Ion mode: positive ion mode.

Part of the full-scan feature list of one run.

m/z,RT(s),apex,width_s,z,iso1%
548.512,1054,6.9e1,6,-,-
682.617,1054,3.7e1,8,-,-
764.512,1054,2.3e1,4,-,-
486.491,1054,1.9e1,5,-,-
129.986,1055,3.2e1,19,-,-
468.449,1055,2.2e1,10,-,-
619.428,1055,2.0e1,4,-,-
515.890,1055,1.3e1,4,-,-
105.955,1055,3.0e1,9,-,-
530.822,1055,2.7e1,7,-,-
667.701,1055,2.2e1,4,-,-
462.851,1055,1.4e1,4,-,-
609.591,1056,5.2e1,3,-,-
556.563,1056,3.7e1,8,-,-
482.455,1056,3.3e1,6,-,-
1059.769,1056,1.8e1,5,-,-
586.524,1056,4.6e1,4,-,-
157.082,1056,4.2e1,13,-,-
649.645,1056,3.8e1,4,-,-
102.126,1056,3.2e1,4,-,-
627.566,1056,2.8e1,5,-,-
1043.773,1056,1.5e1,6,-,-
617.562,1057,3.7e1,5,-,-
556.551,1057,3.2e1,6,-,-
991.779,1057,2.6e1,3,-,-
570.474,1057,2.3e1,3,-,-
638.650,1057,6.1e1,9,-,-
469.915,1057,5.2e1,16,-,-
401.938,1057,3.4e1,4,-,-
1178.744,1058,4.9e1,4,-,-
1006.747,1058,3.6e1,11,-,-
599.528,1058,3.2e1,4,-,-
227.956,1058,1.8e1,4,-,-
422.333,1058,1.6e1,5,-,-
1482.640,1058,1.4e1,4,-,-
327.249,1058,1.3e1,5,-,-
690.674,1058,5.7e1,3,-,-
870.755,1058,4.7e1,13,-,-
467.094,1058,3.4e1,3,-,-
484.477,1058,2.8e1,12,-,-
1263.720,1058,1.9e1,5,-,-
515.870,1058,1.7e1,3,-,-
802.780,1059,4.5e1,5,-,-
716.694,1059,3.5e1,4,-,-
1382.686,1059,2.6e1,8,-,-
1518.683,1059,2.0e1,3,-,-
734.773,1059,5.0e1,5,-,-
555.550,1059,4.3e1,7,-,-
494.470,1059,2.7e1,5,-,-
521.487,1059,2.1e1,5,-,-
1285.761,1059,1.7e1,6,-,-
762.763,1059,1.7e1,5,-,-
1110.777,1060,6.4e1,5,-,-
686.649,1060,5.0e1,7,-,-
741.866,1060,5.0e1,8,-,-
535.489,1060,4.4e1,9,-,-
549.511,1060,3.9e1,4,-,-
702.665,1060,3.8e1,2,-,-
605.897,1060,3.6e1,4,-,-
694.485,1060,3.4e1,10,-,-
732.736,1060,2.2e1,5,-,-
747.749,1060,1.3e1,5,-,-
563.518,1060,4.6e1,7,-,-
1314.736,1060,3.8e1,6,-,-
945.834,1060,3.7e1,5,-,-
508.470,1060,3.5e1,4,-,-
645.588,1060,3.3e1,5,-,-
313.234,1060,2.1e1,3,-,-
600.541,1061,4.8e1,7,-,-
642.585,1061,4.7e1,5,-,-
720.724,1061,3.9e1,4,-,-
938.757,1061,3.8e1,3,-,-
583.576,1061,3.8e1,5,-,-
512.508,1061,3.8e1,4,-,-
447.897,1061,3.7e1,4,-,-
663.660,1061,3.6e1,4,-,-
1262.715,1061,1.7e1,4,-,-
546.492,1061,5.4e1,16,-,-
704.693,1061,4.8e1,13,-,-
809.848,1061,4.2e1,10,-,-
492.439,1061,2.7e1,8,-,-
712.648,1061,2.7e1,4,-,-
1127.748,1061,2.5e1,3,-,-
650.852,1061,2.5e1,5,-,-
470.471,1061,2.1e1,5,-,-
541.417,1061,1.3e1,5,-,-
572.514,1062,4.1e1,8,-,-
569.576,1062,3.9e1,7,-,-
613.535,1062,3.3e1,6,-,-
558.495,1062,3.0e1,5,-,-
509.475,1062,2.5e1,8,-,-
773.792,1062,2.2e1,5,-,-
197.973,1062,1.7e1,8,-,-
796.742,1062,1.5e1,4,-,-
579.552,1062,6.0e1,9,-,-
565.542,1062,5.5e1,8,-,-
589.544,1062,4.5e1,7,-,-
802.787,1062,4.2e1,6,-,-
525.514,1062,4.2e1,5,-,-
696.627,1062,3.0e1,4,-,-
524.501,1063,6.6e1,9,-,-
522.497,1063,6.0e1,3,-,-
593.560,1063,5.9e1,3,-,-
601.542,1063,4.1e1,9,-,-
511.492,1063,2.9e1,5,-,-
530.439,1063,2.4e1,4,-,-
663.452,1063,2.0e1,7,-,-
548.506,1063,6.6e1,16,-,-
637.625,1063,5.6e1,5,-,-
635.605,1063,5.6e1,10,-,-
631.581,1063,4.8e1,10,-,-
573.493,1063,4.2e1,5,-,-
701.659,1063,3.1e1,4,-,-
514.519,1063,2.9e1,6,-,-
519.453,1063,2.7e1,10,-,-
1142.723,1063,2.6e1,4,-,-
487.361,1063,2.3e1,4,-,-
922.771,1063,1.4e1,4,-,-
678.669,1064,5.7e1,4,-,-
520.481,1064,5.1e1,2,-,-
693.681,1064,3.8e1,10,-,-
605.886,1064,3.2e1,2,-,-
494.458,1064,3.2e1,4,-,-
506.459,1064,3.1e1,6,-,-
959.558,1064,1.3e1,4,-,-
630.584,1064,6.9e1,7,-,-
496.472,1064,3.5e1,6,-,-
518.461,1064,3.3e1,10,-,-
507.454,1064,2.4e1,5,-,-
393.288,1064,2.0e1,7,-,-
524.512,1065,6.7e1,4,-,-
595.579,1065,6.2e1,4,-,-
591.551,1065,6.1e1,7,-,-
549.508,1065,4.9e1,5,-,-
575.511,1065,4.5e1,2,-,-
684.626,1065,4.0e1,9,-,-
523.487,1065,3.7e1,7,-,-
547.486,1065,3.2e1,6,-,-
690.677,1065,6.1e1,6,1,47
619.599,1065,4.7e1,3,-,-
663.649,1065,4.3e1,7,-,-
599.508,1065,3.8e1,4,-,-
532.476,1065,3.8e1,6,-,-
681.705,1065,2.5e1,5,-,-
555.434,1065,2.0e1,6,-,-
107.966,1065,1.8e1,6,-,-
855.824,1065,1.5e1,3,-,-
534.492,1066,6.5e1,13,-,-
661.629,1066,6.0e1,5,-,-
581.567,1066,5.9e1,7,-,-
510.495,1066,5.4e1,13,-,-
698.651,1066,4.4e1,7,-,-
639.637,1066,4.3e1,6,-,-
406.320,1066,3.9e1,4,-,-
498.497,1066,3.8e1,10,-,-
484.485,1066,3.0e1,4,-,-
528.540,1066,2.8e1,6,-,-
509.485,1066,2.6e1,5,-,-
491.423,1066,1.9e1,5,-,-
529.552,1066,1.4e1,3,-,-
563.520,1067,5.8e1,3,-,-
537.504,1067,4.8e1,4,-,-
692.692,1067,4.0e1,8,-,-
645.600,1067,3.9e1,5,-,-
718.709,1067,3.8e1,2,-,-
521.471,1067,3.7e1,3,-,-
583.595,1067,3.7e1,6,-,-
527.547,1067,2.4e1,3,-,-
601.531,1067,4.3e1,3,-,-
647.617,1068,5.1e1,4,-,-
586.526,1068,5.1e1,7,-,-
152.951,1069,6.4e1,3,-,-
103.505,1069,5.6e1,2,-,-
137.964,1070,5.1e1,3,-,-
392.806,1070,5.0e1,3,-,-
157.998,1070,4.0e1,3,-,-
126.962,1070,6.8e1,8,-,-
274.860,1070,5.4e1,5,-,-
272.880,1070,4.2e1,5,-,-
592.647,1070,3.2e1,3,-,-
286.889,1070,3.0e1,4,-,-
301.888,1071,4.7e1,6,-,-
124.959,1071,2.9e1,4,-,-
140.952,1071,3.9e1,7,-,-
163.988,1072,2.8e1,9,-,-
176.968,1072,2.1e1,3,-,-
313.818,1072,2.0e1,4,-,-
213.889,1072,4.7e1,7,-,-
370.826,1072,3.8e1,5,-,-
213.886,1073,6.4e1,5,-,-
348.780,1073,2.6e1,4,-,-
393.783,1073,1.4e1,3,-,-
130.007,1073,1.3e1,5,-,-
133.926,1073,6.7e1,2,-,-
294.855,1073,5.4e1,4,-,-
109.968,1073,1.3e1,4,-,-
293.856,1074,5.4e1,3,-,-
289.868,1074,2.2e1,3,-,-
320.874,1074,6.2e1,4,-,-
170.979,1074,1.9e1,6,-,-
111.517,1074,1.5e1,5,-,-
462.810,1074,1.3e1,3,-,-
110.518,1075,3.5e1,12,-,-
363.787,1075,4.3e1,4,-,-
131.968,1075,2.6e1,6,-,-
187.957,1075,2.2e1,4,-,-
171.991,1076,6.0e1,17,-,-
256.887,1076,2.8e1,4,-,-
108.958,1076,1.7e1,3,-,-
217.860,1076,1.0e1,5,-,-
451.784,1076,2.4e1,4,-,-
125.466,1076,2.1e1,3,-,-
105.953,1076,1.4e1,7,-,-
124.954,1076,1.2e1,3,-,-
144.982,1077,4.7e1,14,-,-
146.974,1077,3.2e1,5,-,-
153.950,1077,2.7e1,3,-,-
223.907,1077,2.6e1,7,-,-
415.737,1077,2.2e1,5,-,-
439.769,1077,1.4e1,5,-,-
700.590,1077,1.1e1,5,-,-
338.836,1078,5.0e1,4,-,-
126.958,1078,2.5e1,6,-,-
155.986,1078,2.3e1,5,-,-
127.453,1078,2.1e1,9,-,-
652.608,1078,2.1e1,4,-,-
109.018,1078,1.8e1,7,-,-
121.956,1078,1.2e1,7,-,-
209.912,1078,1.0e1,4,-,-
210.923,1078,6.0e1,4,-,-
263.863,1078,2.5e1,3,-,-
422.788,1078,1.4e1,4,-,-
308.847,1078,1.1e1,5,-,-
309.837,1079,3.1e1,5,-,-
236.941,1079,2.8e1,4,-,-
578.677,1079,2.8e1,6,-,-
122.963,1079,1.5e1,6,-,-
305.862,1079,5.7e1,10,-,-
145.978,1079,1.7e1,5,-,-
377.783,1079,1.1e1,5,-,-
194.920,1079,1.0e1,5,-,-
133.971,1080,2.7e1,9,-,-
153.945,1080,2.3e1,9,-,-
451.775,1080,1.9e1,6,-,-
203.403,1080,1.6e1,5,-,-
475.754,1080,1.1e1,6,-,-
246.406,1080,1.0e1,4,-,-
310.847,1080,5.5e1,8,-,-
185.957,1080,4.8e1,7,-,-
156.970,1080,3.8e1,4,-,-
136.461,1080,1.8e1,10,-,-
584.685,1080,1.1e1,4,-,-
685.565,1080,9.2e0,3,-,-
307.863,1081,2.0e1,4,-,-
540.720,1081,1.1e1,7,-,-
152.992,1081,1.3e1,3,-,-
169.977,1082,3.5e1,5,-,-
415.734,1082,2.1e1,8,-,-
111.519,1082,1.3e1,3,-,-
125.469,1083,2.7e1,11,-,-
345.833,1083,1.8e1,4,-,-
134.473,1083,1.5e1,8,-,-
311.841,1083,1.4e1,6,-,-
165.945,1083,1.1e1,3,-,-
481.737,1083,1.0e1,6,-,-
143.957,1083,4.1e1,4,-,-
472.759,1083,1.5e1,5,-,-
413.764,1083,1.4e1,5,-,-
148.465,1083,1.0e1,4,-,-
369.745,1084,1.8e1,4,-,-
335.871,1084,1.3e1,5,-,-
149.950,1084,2.7e1,3,-,-
125.967,1084,1.4e1,3,-,-
165.446,1085,6.4e1,16,-,-
363.787,1085,3.1e1,7,-,-
109.021,1085,1.4e1,4,-,-
539.685,1085,1.3e1,5,-,-
275.884,1085,3.4e1,4,-,-
247.867,1085,1.7e1,4,-,-
139.963,1086,6.4e1,28,-,-
293.843,1086,5.7e1,8,-,-
259.884,1086,3.3e1,7,-,-
306.860,1086,1.8e1,5,-,-
137.962,1086,1.2e1,4,-,-
194.924,1086,1.3e1,5,-,-
607.645,1086,1.2e1,4,-,-
166.447,1086,1.1e1,8,-,-
185.954,1087,3.1e1,3,-,-
339.846,1087,1.9e1,6,-,-
115.963,1087,4.6e1,7,-,-
126.962,1087,2.2e1,5,-,-
416.754,1087,1.1e1,5,-,-
103.956,1087,1.1e1,9,-,-
115.967,1088,4.3e1,4,-,-
131.924,1088,1.0e1,5,-,-
143.957,1089,5.0e1,14,-,-
129.945,1089,1.2e1,4,-,-
369.734,1089,1.0e1,4,-,-
264.853,1089,1.0e1,5,-,-
408.785,1089,3.0e1,7,-,-
171.987,1089,1.8e1,3,-,-
287.884,1090,5.3e1,5,-,-
480.714,1090,1.4e1,3,-,-
241.884,1090,1.8e1,7,-,-
294.849,1090,1.1e1,3,-,-
108.960,1091,9.1e0,5,-,-
117.937,1092,2.4e1,5,-,-
112.953,1093,2.7e1,4,-,-
137.967,1093,1.6e1,4,-,-
140.949,1093,1.3e1,4,-,-
145.928,1094,3.9e1,8,-,-
151.954,1094,1.0e1,4,-,-
182.978,1095,5.3e1,12,-,-
159.965,1096,5.0e1,13,-,-
115.969,1096,3.8e1,4,-,-
363.786,1096,1.7e1,5,-,-
234.945,1096,3.9e1,4,-,-
115.961,1096,2.5e1,4,-,-
112.015,1096,1.4e1,3,-,-
118.945,1097,2.2e1,7,-,-
236.946,1097,1.5e1,7,-,-
131.931,1097,9.5e0,4,-,-
408.784,1098,2.4e1,2,-,-
195.917,1099,1.0e1,5,-,-
414.743,1099,3.1e1,12,-,-
338.842,1099,3.1e1,5,-,-
210.920,1099,1.4e1,6,-,-
117.933,1100,3.1e1,10,-,-
235.869,1100,1.1e1,5,-,-
186.953,1101,4.6e1,6,-,-
118.941,1102,3.1e1,13,-,-
153.942,1102,1.4e1,3,-,-
139.967,1103,4.0e1,6,-,-
453.763,1105,1.2e1,4,-,-
256.889,1107,1.2e1,6,-,-
139.961,1108,3.8e1,4,-,-
135.943,1108,1.8e1,5,-,-
159.969,1108,3.1e1,5,-,-
210.923,1108,1.1e1,3,-,-
186.955,1109,4.8e1,13,-,-
118.944,1111,3.4e1,8,-,-
234.940,1111,1.8e1,5,-,-
246.859,1112,2.6e1,3,-,-
310.854,1113,1.2e1,6,-,-
112.960,1114,1.5e1,5,-,-
140.952,1114,1.1e1,5,-,-
159.964,1115,2.4e1,5,-,-
258.883,1116,3.9e1,10,-,-
139.963,1116,3.3e1,5,-,-
263.862,1117,2.3e1,2,-,-
163.938,1117,1.1e1,3,-,-
145.932,1118,4.6e1,8,-,-
142.960,1118,3.3e1,12,-,-
195.912,1119,1.0e1,4,-,-
182.966,1119,2.2e1,5,-,-
117.934,1120,3.9e1,28,-,-
246.856,1120,1.8e1,6,-,-
135.943,1120,1.8e1,8,-,-
118.942,1121,5.0e1,12,-,-
186.948,1121,3.2e1,4,-,-
107.952,1124,1.9e1,14,-,-
145.933,1125,3.8e1,4,-,-
159.966,1125,2.9e1,9,-,-
100.931,1126,1.6e1,9,-,-
139.959,1126,2.9e1,6,-,-
114.964,1126,1.8e1,8,-,-
262.850,1126,1.2e1,3,-,-
146.935,1127,2.0e1,25,-,-
145.927,1128,4.8e1,8,-,-
258.879,1128,2.6e1,3,-,-
112.954,1129,1.2e1,8,-,-
118.941,1130,4.9e1,10,-,-
193.916,1130,2.0e1,4,-,-
143.955,1131,3.7e1,10,-,-
130.968,1131,4.3e1,3,-,-
139.960,1131,2.9e1,8,-,-
193.920,1132,1.9e1,6,-,-
246.858,1133,1.3e1,5,-,-
154.967,1133,1.0e1,4,-,-
142.956,1136,2.4e1,6,-,-
145.928,1137,4.5e1,7,-,-
159.961,1139,1.5e1,3,-,-
262.847,1139,9.6e0,4,-,-
117.936,1139,4.2e1,3,-,-
107.951,1139,1.9e1,11,-,-
241.886,1140,1.0e1,4,-,-
149.950,1142,1.0e1,8,-,-
186.955,1142,2.8e1,9,-,-
128.950,1143,4.4e1,6,-,-
112.951,1144,9.1e0,5,-,-
130.967,1146,3.4e1,5,-,-
258.883,1146,1.9e1,5,-,-
263.868,1146,1.1e1,3,-,-
112.957,1147,1.1e1,15,-,-
235.867,1148,9.2e0,5,-,-
186.956,1149,2.5e1,3,-,-
117.934,1149,3.9e1,13,-,-
142.959,1151,2.0e1,15,-,-
143.958,1151,3.0e1,17,-,-
107.947,1152,1.7e1,5,-,-
145.933,1156,4.7e1,3,-,-
118.944,1156,3.5e1,10,-,-
186.957,1158,3.0e1,10,-,-
135.946,1159,3.2e1,5,-,-
163.942,1160,2.2e1,7,-,-
258.880,1160,1.3e1,4,-,-
118.940,1161,3.4e1,6,-,-
107.948,1162,1.7e1,8,-,-
100.929,1162,1.2e1,5,-,-
186.953,1163,3.0e1,7,-,-
139.963,1164,1.5e1,3,-,-
107.952,1165,2.0e1,4,-,-
